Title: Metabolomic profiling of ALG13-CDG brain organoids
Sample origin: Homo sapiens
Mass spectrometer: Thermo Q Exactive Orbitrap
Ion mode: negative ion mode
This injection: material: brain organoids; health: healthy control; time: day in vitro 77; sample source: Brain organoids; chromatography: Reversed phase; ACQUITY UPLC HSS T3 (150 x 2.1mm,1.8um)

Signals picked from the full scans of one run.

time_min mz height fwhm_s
11.80 87.009 2.8e7 8
11.80 116.929 2.8e7 6
11.83 141.017 3.0e7 7
11.83 116.929 2.5e7 12
11.83 87.045 2.4e7 3
11.83 101.024 2.0e7 5
11.87 117.056 3.0e7 6
11.91 115.921 2.9e7 3
11.91 117.056 2.3e7 5
11.94 87.045 3.1e7 4
11.94 141.017 2.6e7 6
11.98 218.103 3.9e8 3
11.98 87.045 3.7e7 2
12.00 116.929 1.9e7 3
12.01 141.017 2.1e7 5
12.02 87.009 1.8e7 5
12.03 218.103 4.8e8 8
12.03 437.214 4.5e7 9
12.04 101.024 2.1e7 3
12.07 87.045 4.3e7 6
12.08 101.024 2.3e7 4
12.10 116.929 2.3e7 7
12.11 141.017 2.5e7 6
12.12 87.045 4.5e7 2
12.17 101.024 2.6e7 6
12.18 87.045 5.2e7 5
12.18 141.017 2.5e7 6
12.19 115.921 3.0e7 6
12.20 101.024 2.6e7 2
12.25 115.921 3.0e7 2
12.25 116.929 2.3e7 6
12.29 87.045 6.9e7 9
12.29 346.055 2.9e7 13
12.30 116.929 2.0e7 3
12.31 87.045 6.9e7 2
12.31 101.024 3.2e7 10
12.37 116.929 2.2e7 3
12.40 116.929 1.9e7 3
12.41 87.045 9.6e7 12
12.43 87.045 8.8e7 3
